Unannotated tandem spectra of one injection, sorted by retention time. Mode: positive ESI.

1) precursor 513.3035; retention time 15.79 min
mz,rel. int.
81.0707,16
89.0604,15
95.0863,16
155.0106,46
325.2742,44
339.2893,80
340.2928,376
341.3004,140
342.3073,31
513.3033,999

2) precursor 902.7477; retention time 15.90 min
mz,rel. int.
184.0736,149
266.2846,219
284.2948,552
294.3140,133
302.3069,129
312.3263,313
768.7578,217
786.7693,999
787.7725,595
804.7736,163

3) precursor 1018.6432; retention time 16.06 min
mz,rel. int.
155.0109,31
219.2105,44
237.2214,99
311.2580,71
329.2688,45
339.2894,999
340.2926,160
475.2818,116
476.2841,26
529.2780,355

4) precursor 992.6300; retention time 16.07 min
mz,rel. int.
219.2111,50
237.2215,120
311.2586,113
312.2618,32
313.2738,999
314.2774,164
329.2686,45
449.2654,38
513.3036,103
514.3083,49

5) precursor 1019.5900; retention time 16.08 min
mz,rel. int.
155.0106,37
219.2110,48
237.2211,96
311.2584,75
329.2683,58
339.2895,999
340.2928,298
475.2819,111
529.2778,465
530.2806,95

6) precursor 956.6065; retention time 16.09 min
mz,rel. int.
155.0099,44
294.2784,59
325.2738,999
326.2771,170
405.2400,47
448.2836,47
465.1930,105
466.2925,42
467.2038,49
513.3038,179

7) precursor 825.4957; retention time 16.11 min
mz,rel. int.
95.0860,13
184.0734,115
231.1599,62
311.2579,59
326.3816,12
335.1824,41
339.2889,15
467.3742,114
513.3037,999
514.3065,256

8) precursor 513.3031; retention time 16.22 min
mz,rel. int.
89.0603,7
95.0860,7
97.1017,7
155.0106,20
325.2744,19
339.2898,32
340.2930,153
341.3019,60
342.3053,11
513.3038,999

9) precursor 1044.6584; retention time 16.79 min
mz,rel. int.
155.0103,31
245.2266,104
263.2369,129
265.2523,24
337.2741,66
339.2896,999
340.2929,154
475.2828,120
529.2511,35
539.3211,64

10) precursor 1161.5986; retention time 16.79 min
mz,rel. int.
539.3198,272
540.3216,64
585.2487,10
613.2444,32
645.2687,999
646.2719,305

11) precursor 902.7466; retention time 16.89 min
mz,rel. int.
266.2843,194
284.2947,455
294.3154,135
302.3055,128
312.3259,264
768.7612,170
769.7651,117
786.7690,999
787.7739,512
804.7759,104

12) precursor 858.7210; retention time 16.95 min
mz,rel. int.
60.0453,201
184.0735,448
266.2845,228
284.2948,999
302.3054,477
312.3256,340
742.7419,639
743.7476,425
760.7556,259
761.7512,182

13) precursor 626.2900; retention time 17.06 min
mz,rel. int.
545.2532,73
546.2581,174
547.2612,999
548.2644,223
575.2563,242
576.2539,67
593.2672,67
607.2822,898
608.2850,274
626.2973,264

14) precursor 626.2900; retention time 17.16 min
mz,rel. int.
545.2536,85
546.2601,128
547.2612,999
548.2654,195
575.2563,245
576.2611,70
593.2665,64
607.2822,804
608.2856,248
626.2939,250

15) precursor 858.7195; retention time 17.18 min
mz,rel. int.
60.0453,198
184.0735,288
266.2845,223
284.2948,999
302.3056,525
312.3265,341
742.7446,579
743.7469,361
760.7544,250
761.7585,195

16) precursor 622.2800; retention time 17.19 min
mz,rel. int.
459.2186,27
503.2437,14
535.2712,28
545.2550,999
563.2632,32
564.2756,25
573.2503,229
577.2809,20
591.2596,56
605.2759,879

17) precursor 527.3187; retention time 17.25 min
mz,rel. int.
89.0604,78
101.0716,28
109.1018,23
133.0863,79
155.0107,54
265.2527,26
339.2895,999
354.3092,32
475.2812,49
527.3195,675

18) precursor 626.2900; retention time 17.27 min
mz,rel. int.
545.2547,80
546.2581,124
547.2610,999
548.2642,215
575.2558,230
576.2584,50
593.2654,45
607.2823,765
608.2846,208
626.2961,182

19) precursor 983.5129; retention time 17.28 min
mz,rel. int.
361.2349,199
362.2388,34
585.2490,20
613.2422,39
614.2432,11
627.2575,11
645.2684,999
646.2712,338

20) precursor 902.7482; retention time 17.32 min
mz,rel. int.
266.2842,244
284.2948,464
294.3156,149
302.3051,142
312.3261,281
768.7592,147
769.7651,115
786.7697,999
787.7734,581
804.7795,135

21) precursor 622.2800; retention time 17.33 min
mz,rel. int.
459.2171,29
513.2288,11
535.2691,15
545.2546,999
563.2637,16
564.2718,13
573.2498,230
591.2607,38
605.2755,839

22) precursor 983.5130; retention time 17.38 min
mz,rel. int.
361.2347,162
362.2378,22
585.2476,20
613.2365,28
645.2684,999
646.2720,320

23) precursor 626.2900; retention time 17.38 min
mz,rel. int.
545.2575,55
546.2586,152
547.2610,999
548.2634,215
575.2559,213
576.2590,52
593.2664,36
607.2825,755
608.2861,175
626.2949,116

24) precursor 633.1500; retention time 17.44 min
mz,rel. int.
91.0581,222
225.0608,133
287.0072,120
301.0591,114
356.0716,136
357.0681,474
358.0682,355
359.0663,291
361.0254,122
633.1500,999

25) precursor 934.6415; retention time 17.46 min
mz,rel. int.
312.3625,999
313.3659,178
415.1740,135
515.3198,115
545.2557,256
605.2766,713
606.2795,221
623.2860,706
624.2893,238
645.2695,126

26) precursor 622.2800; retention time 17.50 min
mz,rel. int.
459.2177,28
545.2549,999
563.2625,19
573.2498,196
591.2599,28
605.2761,838

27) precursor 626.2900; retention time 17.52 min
mz,rel. int.
545.2550,85
546.2598,142
547.2612,999
548.2642,206
575.2568,240
576.2592,47
607.2822,872
608.2852,250
609.2838,35
626.2971,130

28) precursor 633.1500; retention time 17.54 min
mz,rel. int.
91.0581,172
225.0602,141
287.0066,107
301.0594,119
356.0699,109
357.0680,439
358.0687,332
359.0663,361
361.0254,123
633.1500,999

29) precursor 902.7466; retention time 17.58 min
mz,rel. int.
266.2843,194
284.2947,497
294.3153,137
302.3049,152
312.3263,251
768.7591,188
786.7695,999
787.7731,544
804.7800,150
805.7837,104

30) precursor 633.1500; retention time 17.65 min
mz,rel. int.
91.0580,164
223.0644,112
225.0611,154
287.0069,112
301.0574,113
356.0695,160
357.0681,521
358.0685,305
359.0665,379
633.1501,999

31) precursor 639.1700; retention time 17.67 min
mz,rel. int.
89.0604,39
133.0859,23
283.2633,101
312.3617,19
463.1431,63
491.1371,67
519.1336,23
555.2688,25
606.1771,999
607.1804,407

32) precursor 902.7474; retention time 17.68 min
mz,rel. int.
266.2844,256
284.2948,520
294.3154,130
302.3058,129
312.3260,330
768.7579,207
769.7630,116
786.7697,999
787.7728,574
804.7791,159

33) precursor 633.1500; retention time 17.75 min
mz,rel. int.
91.0580,131
225.0610,131
287.0067,129
301.0596,107
356.0701,115
357.0678,447
358.0684,321
359.0660,325
361.0263,118
633.1498,999

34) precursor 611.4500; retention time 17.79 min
mz,rel. int.
91.0580,251
167.0555,58
223.0637,215
285.0095,193
299.0610,70
355.0698,541
356.0707,193
359.0283,161
373.0804,70
611.4492,999

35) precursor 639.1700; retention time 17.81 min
mz,rel. int.
89.0604,50
133.0863,30
283.2634,185
284.2949,29
463.1434,48
491.1380,65
555.2695,45
606.1775,999
607.1807,390
620.5974,32

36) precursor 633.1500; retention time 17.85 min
mz,rel. int.
91.0580,216
223.0639,128
225.0612,165
355.0705,98
356.0706,141
357.0677,472
358.0685,323
359.0663,393
361.0264,138
633.1503,999

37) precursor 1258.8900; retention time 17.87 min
mz,rel. int.
239.2366,24
265.2525,40
313.2729,42
339.2886,32
515.3184,28
575.5038,321
576.5073,405
577.5182,999
578.5222,246
767.4358,31

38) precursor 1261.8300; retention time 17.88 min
mz,rel. int.
195.0031,999
515.3195,390
516.3215,60
575.5038,152
576.5072,49
577.5185,95
578.5225,142
579.5255,91
597.4857,98
769.4990,116

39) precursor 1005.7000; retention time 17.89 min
mz,rel. int.
239.2369,316
240.2402,219
241.2434,65
313.2736,999
314.2768,903
315.2797,361
331.2840,221
332.2874,218
333.2904,91
515.3187,122

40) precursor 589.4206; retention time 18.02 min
mz,rel. int.
71.0863,48
89.0604,62
95.0862,45
97.1017,50
133.0860,61
294.0968,120
311.1237,999
311.1971,63
312.1266,143
312.3622,223

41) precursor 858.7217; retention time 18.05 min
mz,rel. int.
60.0452,181
266.2847,175
284.2949,999
285.2984,142
302.3055,435
312.3261,310
742.7434,509
743.7470,278
760.7536,234
761.7573,158

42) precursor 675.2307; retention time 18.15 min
mz,rel. int.
529.1708,427
539.1943,241
571.2202,804
572.2252,918
573.2321,361
588.2222,484
616.2167,430
657.2191,523
658.2232,295
675.2309,999

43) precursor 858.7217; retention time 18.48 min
mz,rel. int.
60.0452,203
266.2842,163
284.2947,999
285.2978,135
302.3053,382
312.3260,316
742.7438,490
743.7463,283
760.7552,240
761.7585,118

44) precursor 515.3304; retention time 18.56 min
mz,rel. int.
89.0618,33
101.0730,27
113.0619,26
237.1964,88
291.0798,27
347.1407,190
403.2035,999
404.2067,246
459.2661,389
460.2691,106

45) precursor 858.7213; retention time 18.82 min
mz,rel. int.
60.0453,218
266.2841,172
284.2949,999
285.2986,161
302.3056,387
312.3262,346
742.7435,463
743.7448,275
760.7543,268
761.7562,154

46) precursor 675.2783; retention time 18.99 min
mz,rel. int.
584.2400,244
585.2441,142
587.2630,999
588.2693,876
589.2722,209
615.2559,141
616.2621,79
643.2523,511
644.2557,214
675.2784,604

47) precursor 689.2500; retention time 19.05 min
mz,rel. int.
89.0604,388
91.0580,226
133.0862,329
355.0698,217
543.1884,543
544.1913,263
571.2198,240
630.2325,999
631.2352,555
689.2455,364

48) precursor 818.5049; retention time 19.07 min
mz,rel. int.
227.0916,524
321.1327,600
339.1439,556
377.1961,523
393.1542,999
395.2065,422
411.1643,399
449.2173,734
487.1960,642
559.2171,875

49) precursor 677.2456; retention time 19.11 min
mz,rel. int.
109.1015,16
184.0734,31
504.1987,57
588.2720,38
603.2095,198
604.2098,90
617.2470,44
618.2330,317
619.2352,155
677.2465,999

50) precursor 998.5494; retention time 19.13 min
mz,rel. int.
543.1873,235
571.2169,146
572.2269,43
630.2325,819
631.2339,441
657.2208,262
658.2208,129
661.2493,123
689.2449,999
690.2474,492

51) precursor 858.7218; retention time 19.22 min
mz,rel. int.
60.0453,211
266.2841,153
284.2948,999
285.2982,143
302.3054,401
312.3261,395
742.7432,430
743.7462,250
760.7556,199
761.7559,119

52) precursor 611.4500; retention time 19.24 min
mz,rel. int.
89.0604,32
255.2317,68
283.2632,999
284.2665,250
285.2698,17
311.2918,53
339.2893,23
355.0702,21
435.3811,24
611.4501,745

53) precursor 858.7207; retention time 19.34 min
mz,rel. int.
60.0453,200
266.2841,182
284.2949,999
285.2976,162
302.3056,335
312.3261,318
742.7437,470
743.7455,238
760.7540,234
761.7577,155

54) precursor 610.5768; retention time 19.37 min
mz,rel. int.
101.0715,18
129.0733,17
255.2315,75
283.2630,999
284.2662,157
311.2580,17
311.2946,70
339.2896,17
549.2764,22
610.5765,194

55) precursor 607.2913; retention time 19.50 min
mz,rel. int.
101.0717,5
547.2706,114
548.2731,38
607.2918,999

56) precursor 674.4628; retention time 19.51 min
mz,rel. int.
267.1228,864
323.1853,999
324.1887,170
415.1753,519
416.1790,135
433.1859,349
471.2379,366
527.3008,386
528.3035,126
660.2552,126

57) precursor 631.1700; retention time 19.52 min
mz,rel. int.
91.0580,161
223.0637,639
224.0642,143
225.0426,113
299.0615,882
300.0621,318
301.0593,152
355.0698,999
356.0704,451
357.0678,244

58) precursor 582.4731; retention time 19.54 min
mz,rel. int.
81.0705,30
102.0917,28
115.0391,27
123.1172,229
311.2942,85
328.3202,30
368.3523,999
369.3557,245
394.3674,38
582.4738,233

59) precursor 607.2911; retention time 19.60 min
mz,rel. int.
547.2704,121
548.2734,44
575.2648,10
607.2916,999

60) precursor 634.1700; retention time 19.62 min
mz,rel. int.
223.0636,418
225.0609,379
299.0605,398
300.0614,463
301.0593,720
302.0598,402
356.0706,542
357.0678,999
358.0683,823
359.0661,333

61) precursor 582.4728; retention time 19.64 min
mz,rel. int.
81.0705,30
102.0920,26
115.0396,22
123.1172,214
311.2944,88
328.3206,37
368.3522,999
369.3557,237
394.3672,34
582.4736,237

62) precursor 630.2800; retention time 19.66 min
mz,rel. int.
223.0638,511
224.0644,93
285.0099,109
299.0618,825
300.0621,181
355.0700,999
356.0706,310
359.0286,98
429.0886,111
630.2769,353

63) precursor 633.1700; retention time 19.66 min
mz,rel. int.
223.0636,569
224.0641,233
225.0616,281
299.0604,599
300.0616,420
301.0593,710
355.0696,479
356.0704,419
357.0678,999
358.0683,325

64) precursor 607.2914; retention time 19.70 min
mz,rel. int.
547.2706,115
548.2738,46
575.2668,9
607.2917,999

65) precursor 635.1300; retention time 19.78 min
mz,rel. int.
59.0501,149
115.1121,37
117.0913,39
173.1535,54
301.0574,66
302.0606,25
357.0679,69
358.0700,41
359.0660,39
635.1296,999

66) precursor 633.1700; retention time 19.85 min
mz,rel. int.
223.0638,261
224.0643,121
225.0611,141
299.0607,425
300.0616,301
301.0594,513
355.0699,487
356.0707,448
357.0681,999
358.0681,330

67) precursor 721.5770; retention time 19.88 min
mz,rel. int.
59.0613,63
92.0415,47
184.0740,91
312.3631,56
347.2928,55
357.0682,55
397.2750,999
398.2783,204
549.4890,47
721.5834,240

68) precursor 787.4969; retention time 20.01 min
mz,rel. int.
124.0875,63
184.0734,651
185.0767,52
195.0031,82
312.3633,32
315.1939,55
495.2924,252
496.2956,56
533.2731,57
787.4957,999

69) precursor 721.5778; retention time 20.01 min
mz,rel. int.
59.0614,66
184.0729,68
312.3622,45
347.2916,59
355.0701,36
357.0694,68
397.2747,999
398.2782,180
549.4869,62
721.5812,204

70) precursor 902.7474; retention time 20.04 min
mz,rel. int.
266.2842,222
284.2949,516
294.3162,147
302.3047,130
312.3263,301
768.7591,213
769.7644,108
786.7697,999
787.7728,591
804.7825,187

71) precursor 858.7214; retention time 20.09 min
mz,rel. int.
60.0452,197
266.2845,163
284.2948,999
285.2982,162
302.3055,376
312.3262,363
742.7429,495
743.7473,270
760.7546,207
761.7587,129

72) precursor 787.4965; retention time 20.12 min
mz,rel. int.
124.0871,41
184.0735,545
195.0031,66
311.2588,35
315.1918,56
495.2928,222
496.2962,62
533.2749,69
615.4942,33
787.4963,999

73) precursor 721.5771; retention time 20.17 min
mz,rel. int.
59.0612,48
184.0732,63
347.2926,64
357.0679,86
397.2744,999
398.2780,203
549.4875,51
658.2406,53
689.2560,64
721.5748,203

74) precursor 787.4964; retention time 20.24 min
mz,rel. int.
124.0872,90
184.0735,989
195.0034,126
210.9768,55
311.2583,82
312.3625,171
495.2925,246
533.2733,88
615.4954,32
787.4955,999

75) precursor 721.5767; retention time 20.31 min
mz,rel. int.
59.0612,50
92.0414,22
184.0737,47
347.2923,45
357.0680,63
397.2749,999
398.2784,170
549.4891,55
550.4898,20
721.5761,181

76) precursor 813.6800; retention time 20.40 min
mz,rel. int.
73.0656,999
74.0689,175
75.0692,16
145.1225,152
146.1258,59
147.1283,12
184.0740,12

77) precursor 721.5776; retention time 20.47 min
mz,rel. int.
59.0612,56
60.0564,33
95.0860,32
184.0733,76
347.2920,48
397.2747,999
398.2780,206
423.1398,37
549.4879,77
721.5828,187

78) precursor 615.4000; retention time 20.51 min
mz,rel. int.
87.0448,49
89.0604,999
90.0638,54
107.0860,33
133.0862,928
134.0895,77
159.1172,32
177.1125,295
221.1373,38
415.2537,78

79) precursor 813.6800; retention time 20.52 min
mz,rel. int.
73.0656,999
74.0689,180
75.0693,22
145.1225,146
146.1257,56
184.0738,16
195.0031,13

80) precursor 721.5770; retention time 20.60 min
mz,rel. int.
59.0612,56
184.0738,72
397.2748,999
398.2783,237
549.4908,57
658.2348,90
659.2438,86
689.2598,130
690.2587,86
721.5796,176

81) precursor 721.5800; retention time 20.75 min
mz,rel. int.
59.0613,44
184.0743,46
347.2903,50
397.2750,999
398.2782,199
658.2391,256
659.2451,162
689.2587,379
690.2603,198
721.5814,195

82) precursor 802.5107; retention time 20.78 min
mz,rel. int.
229.1073,537
323.1490,900
377.1592,483
379.2116,383
395.1700,589
413.2660,999
433.2213,336
451.2331,279
471.1997,314
543.2200,390

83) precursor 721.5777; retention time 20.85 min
mz,rel. int.
58.0660,13
59.0613,48
83.0864,13
109.1017,13
184.0732,34
347.2916,62
397.2748,999
398.2783,200
549.4893,25
721.5828,182

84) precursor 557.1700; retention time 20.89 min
mz,rel. int.
91.0580,248
223.0637,379
224.0642,202
225.0610,272
287.0070,182
301.0592,202
355.0699,305
356.0706,343
357.0680,999
358.0680,340

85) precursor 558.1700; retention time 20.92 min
mz,rel. int.
91.0580,290
223.0638,325
224.0644,316
225.0611,419
287.0071,211
301.0591,260
356.0706,477
357.0679,892
358.0683,999
359.0661,472

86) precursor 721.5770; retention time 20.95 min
mz,rel. int.
59.0613,43
71.0865,12
184.0734,35
195.0036,12
347.2921,43
397.2748,999
398.2777,215
549.4880,29
657.2293,33
721.5842,218

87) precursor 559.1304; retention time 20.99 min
mz,rel. int.
91.0580,39
223.0638,47
224.0638,42
225.0611,75
301.0592,47
357.0680,157
358.0685,123
359.0668,166
360.0664,44
559.1317,999

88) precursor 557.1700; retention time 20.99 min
mz,rel. int.
91.0580,177
223.0638,371
224.0643,179
225.0610,272
287.0073,183
301.0591,208
355.0700,320
356.0706,358
357.0681,999
358.0684,348

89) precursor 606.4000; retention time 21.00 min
mz,rel. int.
69.0456,21
459.2192,11
499.3186,49
500.3235,14
513.3348,114
514.3379,65
547.2706,999
575.2650,34
579.2994,28
606.3987,343

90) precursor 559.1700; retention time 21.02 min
mz,rel. int.
91.0580,222
223.0625,236
224.0643,165
225.0609,442
287.0073,239
301.0583,211
357.0677,741
358.0680,585
359.0652,999
360.0660,220

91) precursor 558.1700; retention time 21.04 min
mz,rel. int.
91.0581,223
223.0639,348
224.0644,293
225.0610,392
287.0076,227
301.0590,259
356.0707,433
357.0679,938
358.0685,999
359.0661,465

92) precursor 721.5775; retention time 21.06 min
mz,rel. int.
59.0614,43
60.0566,19
101.0713,17
109.1016,11
184.0738,29
347.2919,56
397.2750,999
398.2782,217
549.4862,28
721.5841,216

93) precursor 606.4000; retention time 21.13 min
mz,rel. int.
459.2141,12
499.3135,57
500.3192,10
513.3335,90
514.3387,67
518.0491,10
547.2709,999
575.2642,31
579.2958,18
606.3999,299

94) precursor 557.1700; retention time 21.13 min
mz,rel. int.
91.0581,204
223.0638,339
224.0643,184
225.0610,262
287.0071,160
301.0592,205
355.0703,309
356.0706,323
357.0682,999
358.0686,341

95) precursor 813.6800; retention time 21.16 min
mz,rel. int.
73.0656,999
74.0689,175
75.0694,22
145.1225,151
146.1260,53
147.1278,11
195.0036,10
355.1880,15

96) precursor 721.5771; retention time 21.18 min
mz,rel. int.
59.0612,48
109.1017,46
184.0737,37
347.2936,52
397.2749,999
398.2782,211
405.2383,25
443.1060,37
549.4860,35
721.5806,200

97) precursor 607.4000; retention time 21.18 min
mz,rel. int.
500.3185,12
514.3379,52
515.3411,13
547.2704,999
548.2733,423
548.3576,13
575.2659,30
576.2714,12
579.2975,34
607.3988,107

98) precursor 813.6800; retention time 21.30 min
mz,rel. int.
73.0656,999
74.0689,174
75.0692,17
145.1225,148
146.1259,59
147.1272,16
355.1888,13

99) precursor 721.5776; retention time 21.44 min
mz,rel. int.
184.0737,41
267.1591,46
285.1707,36
313.2744,90
347.2940,55
397.2748,999
398.2778,198
411.1400,37
549.4886,43
721.5828,192

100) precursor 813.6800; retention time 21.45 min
mz,rel. int.
73.0656,999
74.0689,174
75.0691,20
145.1225,152
146.1258,55
147.1275,13

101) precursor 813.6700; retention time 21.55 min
mz,rel. int.
73.0656,999
74.0688,172
75.0693,17
145.1224,135
146.1258,57
147.1278,13

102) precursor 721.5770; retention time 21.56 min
mz,rel. int.
184.0734,41
267.1593,31
313.2750,46
347.2917,50
379.1119,36
397.2748,999
398.2783,193
411.1395,79
549.4900,34
721.5790,210

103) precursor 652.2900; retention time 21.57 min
mz,rel. int.
465.2283,36
480.2515,106
503.2437,36
535.2711,357
561.2501,64
566.2888,36
579.2604,999
593.2762,197
594.2834,412
621.2708,337

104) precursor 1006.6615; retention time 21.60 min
mz,rel. int.
259.1695,535
321.1336,530
377.1960,618
415.1754,841
471.2380,452
487.1966,899
543.2596,405
599.3219,432
635.2490,999
653.2589,374

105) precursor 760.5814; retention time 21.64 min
mz,rel. int.
75.0448,10
87.0450,40
89.0604,361
107.0707,17
133.0862,297
177.1122,67
184.0735,999
185.0773,38
675.2796,45
676.2832,22

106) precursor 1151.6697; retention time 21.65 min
mz,rel. int.
572.2392,19
585.2491,24
587.2654,77
588.2678,45
615.2593,24
643.2522,104
644.2543,28
647.2855,31
675.2790,999
676.2820,288

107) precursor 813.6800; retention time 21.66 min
mz,rel. int.
73.0656,999
74.0689,172
75.0694,22
145.1225,130
146.1259,55
147.1276,16

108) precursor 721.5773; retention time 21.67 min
mz,rel. int.
59.0613,18
95.0864,18
109.1017,18
184.0736,49
195.0025,18
347.2912,69
397.2751,999
398.2778,217
411.1396,21
549.4888,33

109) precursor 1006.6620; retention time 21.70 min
mz,rel. int.
321.1333,593
377.1958,592
415.1751,871
469.1861,420
471.2383,510
487.1967,999
543.2593,468
581.3123,376
599.3221,460
635.2494,970

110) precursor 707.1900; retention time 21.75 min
mz,rel. int.
91.0581,295
223.0638,686
224.0641,292
225.0615,313
299.0609,439
301.0593,436
355.0700,607
356.0704,560
357.0682,999
431.0873,324

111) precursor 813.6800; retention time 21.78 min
mz,rel. int.
73.0656,999
74.0689,189
75.0694,24
145.1226,145
146.1260,55
147.1279,11

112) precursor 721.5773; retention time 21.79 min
mz,rel. int.
59.0612,18
92.0405,20
184.0745,48
347.2917,51
356.0722,19
357.0690,37
397.2749,999
398.2784,230
549.4925,61
721.5830,130

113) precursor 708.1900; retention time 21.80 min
mz,rel. int.
223.0638,706
224.0644,373
225.0619,438
299.0605,385
300.0621,376
301.0592,486
355.0698,398
356.0707,654
357.0679,999
358.0682,776

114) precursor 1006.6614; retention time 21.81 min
mz,rel. int.
321.1334,533
377.1959,554
415.1754,709
469.1855,392
471.2385,460
487.1964,952
543.2593,425
599.3218,402
635.2493,999
653.2599,381

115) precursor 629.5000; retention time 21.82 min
mz,rel. int.
89.0604,548
91.0581,335
133.0862,488
223.0638,446
285.0098,222
299.0616,266
355.0700,999
356.0706,600
357.0679,408
359.0286,270

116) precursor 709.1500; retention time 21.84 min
mz,rel. int.
91.0581,49
223.0639,86
225.0610,90
301.0583,95
356.0709,79
357.0680,188
358.0678,103
359.0660,100
361.0250,55
709.1481,999

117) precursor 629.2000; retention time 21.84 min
mz,rel. int.
89.0604,555
91.0580,241
133.0861,565
223.0636,390
285.0098,218
299.0616,255
355.0699,999
356.0701,426
357.0680,203
359.0281,257

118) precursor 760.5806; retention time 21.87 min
mz,rel. int.
86.0969,18
87.0447,42
89.0603,337
133.0861,306
177.1124,84
184.0735,999
185.0768,44
301.0746,18

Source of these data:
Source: Nostoc punctiforme
Instrument: Q Exactive
Preparation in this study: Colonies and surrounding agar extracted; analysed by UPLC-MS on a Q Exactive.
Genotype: wild type
Extract: colony and surrounding agar
Strain: ATCC 29133 (PCC 73102)
Project: Nostoc punctiforme ATCC 29133
